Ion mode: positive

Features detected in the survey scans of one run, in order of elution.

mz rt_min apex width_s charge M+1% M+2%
209.078 5.67 1.9e1 4 - - -
177.052 5.67 1.3e1 3 - - -
130.015 5.67 2.2e1 4 - - -
804.188 5.67 2.1e1 5 - - -
493.109 5.69 4.8e1 5 - - -
741.164 5.70 3.5e1 7 - - -
568.140 5.70 3.5e1 3 - - -
141.964 5.71 4.3e1 4 - - -
768.235 5.71 2.4e1 3 - - -
773.200 5.72 6.0e1 3 - - -
186.959 5.72 3.3e1 7 - - -
739.182 5.72 1.6e1 6 - - -
130.968 5.76 5.0e1 7 - - -
580.095 5.79 4.4e1 4 - - -
186.957 5.81 3.3e1 3 - - -
115.968 5.82 1.4e1 4 - - -
759.159 5.83 3.1e1 5 1 52 -
141.961 5.84 4.6e1 4 - - -
112.022 5.85 2.2e1 23 - - -
112.962 5.85 1.4e1 13 - - -
113.969 5.88 6.1e1 63 - - -
775.148 5.88 3.9e1 3 - - -
139.041 5.89 6.2e1 3 - - -
121.033 5.89 3.7e1 2 - - -
329.972 5.89 3.5e1 4 - - -
237.952 5.90 4.7e1 6 - - -
790.249 5.90 2.2e1 5 - - -
358.127 5.92 5.8e1 3 - - -
831.181 5.92 4.4e1 5 - - -
515.213 5.92 2.5e1 4 - - -
867.187 5.92 1.3e1 5 - - -
477.109 5.93 2.5e1 4 - - -
128.956 5.94 6.2e1 41 - - -
169.974 5.94 1.3e1 4 - - -
493.116 5.95 1.5e1 5 - - -
687.143 5.98 3.3e1 4 - - -
805.168 6.00 1.2e1 4 - - -
158.004 6.00 3.6e1 23 - - -
115.968 6.03 1.7e1 6 - - -
631.119 6.04 4.1e1 4 - - -
469.085 6.05 4.7e1 5 - - -
775.159 6.05 6.4e1 6 - - -
469.094 6.05 5.0e1 5 - - -
100.514 6.06 1.9e1 8 - - -
130.971 6.07 6.1e1 21 - - -
527.126 6.09 2.9e1 4 - - -
671.143 6.10 3.6e1 3 - - -
762.147 6.10 1.5e1 5 - - -
691.187 6.10 1.4e1 3 - - -
141.962 6.11 3.3e1 5 - - -
331.070 6.11 3.1e1 4 - - -
629.082 6.11 2.9e1 4 - - -
158.007 6.11 2.9e1 7 - - -
102.017 6.11 1.4e1 7 - - -
113.969 6.14 6.1e1 14 - - -
130.971 6.15 5.7e1 6 - - -
114.974 6.15 1.2e1 11 - - -
171.996 6.16 1.2e1 4 - - -
112.020 6.16 2.8e1 11 - - -
130.014 6.18 1.9e1 23 - - -
141.962 6.19 4.1e1 11 - - -
779.201 6.19 1.7e1 5 - - -
177.053 6.19 1.5e1 7 - - -
130.009 6.20 1.7e1 7 - - -
659.149 6.21 3.1e1 4 - - -
823.272 6.22 6.5e1 3 1 47 -
342.296 6.22 4.1e1 5 - - -
102.018 6.22 2.4e1 8 - - -
557.130 6.23 6.5e1 4 1 44 -
110.021 6.23 1.9e1 6 - - -
331.063 6.27 2.1e1 4 - - -
115.966 6.27 1.5e1 8 - - -
689.155 6.27 7.0e1 6 - - -
130.969 6.27 6.0e1 4 - - -
159.965 6.27 1.5e1 10 - - -
128.959 6.30 4.7e1 7 - - -
690.166 6.30 3.7e1 3 - - -
482.295 6.31 1.4e1 4 - - -
158.003 6.33 3.6e1 16 - - -
613.117 6.33 3.3e1 5 - - -
301.240 6.33 3.1e1 4 - - -
613.110 6.34 3.8e1 4 - - -
669.127 6.35 5.6e1 4 1 41 -
158.007 6.36 3.4e1 5 - - -
156.975 6.37 1.2e1 5 - - -
141.965 6.38 3.3e1 5 - - -
478.120 6.38 2.1e1 3 - - -
127.045 6.38 1.2e1 4 - - -
559.143 6.38 4.2e1 4 - - -
417.058 6.38 1.5e1 5 - - -
824.228 6.39 5.2e1 5 - - -
556.117 6.39 3.6e1 5 - - -
879.095 6.39 1.7e1 4 - - -
803.144 6.41 4.6e1 3 - - -
778.173 6.41 4.6e1 4 - - -
810.215 6.41 4.5e1 4 1 61 -
255.202 6.41 2.6e1 2 - - -
875.133 6.41 1.9e1 4 - - -
548.259 6.41 1.3e1 5 - - -
807.129 6.42 1.7e1 4 - - -
